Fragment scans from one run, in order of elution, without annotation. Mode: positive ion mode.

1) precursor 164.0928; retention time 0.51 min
65.035 (7), 70.061 (7), 79.051 (11), 83.045 (11), 97.058 (17), 107.066 (6), 108.045 (2), 110.068 (9), 120.957 (7), 121.048 (9), 122.070 (5), 123.070 (7), 124.047 (6), 145.083 (14), 148.042 (2), 148.094 (7), 149.071 (4), 162.076 (4), 164.090 (100)

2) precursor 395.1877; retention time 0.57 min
181.022 (7), 186.040 (5), 201.943 (1), 207.978 (3), 280.981 (2), 328.065 (2), 335.200 (5), 352.140 (2), 352.856 (3), 377.176 (6), 378.191 (8), 395.187 (100)

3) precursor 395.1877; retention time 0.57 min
69.031 (66), 110.057 (53), 117.071 (17), 119.069 (71), 143.941 (21), 166.081 (10), 171.122 (8), 195.079 (49), 212.883 (31), 251.098 (25), 395.190 (100)

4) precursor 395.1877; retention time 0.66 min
91.018 (15), 94.060 (12), 95.060 (16), 127.991 (18), 153.065 (49), 166.066 (42), 183.995 (32), 205.096 (13), 206.014 (22), 212.083 (28), 219.092 (22), 232.028 (17), 238.051 (12), 255.130 (14), 258.805 (17), 265.111 (24), 291.145 (22), 350.160 (35), 351.181 (13), 377.187 (39), 378.180 (34), 395.191 (100)

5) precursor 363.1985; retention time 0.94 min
103.930 (1), 136.060 (3), 155.147 (2), 161.093 (4), 215.095 (4), 220.118 (14), 223.044 (1), 232.138 (1), 242.116 (1), 250.144 (1), 250.167 (1), 256.994 (1), 274.748 (2), 292.167 (2), 293.157 (3), 320.179 (1), 343.030 (1), 363.199 (100)

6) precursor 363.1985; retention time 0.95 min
83.046 (12), 107.057 (8), 109.048 (10), 136.063 (100), 146.079 (10), 148.060 (8), 159.067 (18), 183.104 (15), 193.093 (6), 259.116 (10), 259.262 (7), 363.201 (5)

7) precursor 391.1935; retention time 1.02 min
129.046 (5), 131.132 (3), 220.117 (2), 247.113 (1), 260.040 (1), 328.708 (1), 331.054 (1), 341.177 (1), 359.167 (12), 360.166 (3), 361.172 (3), 373.805 (2), 391.193 (100)

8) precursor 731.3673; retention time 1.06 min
378.157 (3), 397.129 (1), 399.105 (1), 401.109 (1), 424.154 (1), 628.732 (1), 713.352 (2), 726.972 (1), 728.168 (1), 731.366 (100)

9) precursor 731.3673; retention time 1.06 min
168.936 (1), 194.787 (2), 221.120 (2), 247.072 (1), 381.123 (4), 396.455 (1), 396.998 (1), 399.094 (17), 587.322 (3), 644.010 (1), 671.350 (2), 731.366 (100)

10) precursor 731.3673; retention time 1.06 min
155.063 (5), 196.989 (4), 279.122 (4), 305.133 (4), 354.076 (5), 361.167 (6), 377.172 (6), 378.177 (6), 395.174 (7), 397.087 (5), 399.094 (52), 423.187 (6), 508.228 (10), 520.213 (5), 559.306 (6), 564.272 (4), 602.307 (5), 686.334 (4), 690.387 (4), 713.352 (7), 714.380 (8), 731.363 (100)

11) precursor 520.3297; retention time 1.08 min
89.046 (19), 90.051 (3), 131.055 (4), 132.089 (8), 133.069 (17), 140.046 (5), 160.027 (8), 177.096 (15), 221.120 (7), 239.130 (3), 267.123 (5), 309.180 (5), 310.176 (3), 327.188 (5), 397.227 (4), 419.241 (5), 479.737 (5), 503.292 (100), 504.217 (3), 504.297 (20), 505.301 (5), 512.818 (4)

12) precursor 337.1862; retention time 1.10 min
84.038 (1), 111.090 (2), 112.070 (1), 113.068 (3), 121.069 (1), 122.057 (2), 139.080 (1), 162.088 (1), 167.075 (2), 169.090 (2), 197.121 (2), 207.113 (2), 234.121 (3), 252.134 (4), 266.145 (2), 292.160 (14), 293.160 (2), 293.177 (2), 294.135 (3), 319.171 (10), 320.169 (3), 337.183 (100)

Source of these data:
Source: Antarctic bacteria
Mass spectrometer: Agilent QTOF
Treatment: untreated control
Medium: SCA
Study: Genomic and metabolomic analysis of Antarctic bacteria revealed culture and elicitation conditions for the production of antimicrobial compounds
